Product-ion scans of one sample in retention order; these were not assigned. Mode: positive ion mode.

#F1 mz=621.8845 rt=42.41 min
87.045 16
105.034 16
117.091 14
149.023 37
165.971 15
193.966 71
199.169 14
211.977 100
226.008 18
242.002 40
244.018 15
269.996 19
285.992 19
288.080 17
306.091 20
323.094 33
324.100 23
338.132 27

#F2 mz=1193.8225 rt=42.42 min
149.023 32
150.027 10
151.028 2
167.034 3
168.037 1
171.005 10
189.016 14
190.019 1
301.141 48
302.144 8
357.208 3
413.266 100
414.269 25
415.272 2

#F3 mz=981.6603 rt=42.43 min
149.023 100
150.027 9
167.034 9
335.117 11
353.127 19
357.209 13
416.147 16
447.149 27
448.152 8
471.149 13
485.166 8
533.165 11
551.176 11
577.154 31
578.157 11
583.164 13
695.400 19
696.401 10

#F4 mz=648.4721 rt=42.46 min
95.086 12
97.065 14
99.081 19
101.060 10
101.097 6
105.034 5
109.102 11
111.044 7
115.076 36
117.091 45
127.112 10
129.055 10
149.023 100
150.027 8
157.122 8
167.034 8
175.133 11
211.976 7

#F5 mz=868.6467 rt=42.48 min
125.096 2
127.112 4
129.055 3
133.086 2
149.023 100
150.027 4
157.122 6
165.018 3
167.034 13
175.133 11
193.966 5
207.065 4
211.977 10
227.200 3
233.175 5
285.949 3
303.959 4
478.369 4

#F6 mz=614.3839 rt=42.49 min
87.045 12
105.034 100
149.023 67
196.975 13
238.964 19
263.057 16
289.088 22
307.099 44
317.010 30
319.011 28
321.007 14
324.979 36
326.980 16
341.992 23
342.990 60
344.990 26
351.089 25
437.105 23

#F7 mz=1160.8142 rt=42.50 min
87.045 5
105.034 5
115.076 5
117.091 7
149.023 28
211.977 6
337.180 6
338.189 5
339.197 23
340.201 5
341.305 7
357.208 100
358.212 20
375.219 35
376.222 8
413.266 6
447.149 10
505.224 9

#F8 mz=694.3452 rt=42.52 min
97.065 18
99.081 22
109.102 15
115.076 58
117.091 86
149.023 100
157.122 15
175.133 30
252.872 18
254.888 18
328.904 32
337.002 12
355.890 20
356.898 29
372.894 62
373.898 14
382.878 34
383.885 40

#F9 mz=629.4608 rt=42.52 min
175.133 13
199.169 2
211.976 3
223.064 3
227.201 100
228.204 19
229.207 2
233.174 5
285.010 6
299.062 4
307.099 2
307.263 2
341.305 7
355.070 7
356.071 3
357.068 2
359.028 4
413.267 3

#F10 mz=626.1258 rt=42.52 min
149.023 100
150.027 8
157.122 6
167.034 8
175.133 10
193.966 6
211.976 13
227.201 83
236.165 7
238.964 6
249.956 7
266.959 5
307.099 6
311.294 6
341.305 9
351.089 6
355.069 5
357.208 7

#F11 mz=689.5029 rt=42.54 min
282.279 20
298.274 20
298.310 45
299.311 13
300.289 100
301.292 15
341.304 24
355.070 10
357.067 11
357.208 22
359.027 11
360.029 11
361.025 14
389.159 19
390.166 14
413.267 39
462.188 23
687.493 38

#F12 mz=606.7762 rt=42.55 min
133.086 9
149.023 100
150.027 9
157.122 11
175.133 22
217.104 10
222.990 9
229.009 16
235.027 8
241.001 12
263.057 12
319.010 19
321.007 10
335.116 18
344.991 15
346.985 9
353.127 43
357.207 10

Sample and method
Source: Theonella swinhoei
Instrument: Q Exactive
Study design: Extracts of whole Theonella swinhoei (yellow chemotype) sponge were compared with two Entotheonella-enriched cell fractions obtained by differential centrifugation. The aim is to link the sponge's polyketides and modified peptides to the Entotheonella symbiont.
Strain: yellow chemotype
Data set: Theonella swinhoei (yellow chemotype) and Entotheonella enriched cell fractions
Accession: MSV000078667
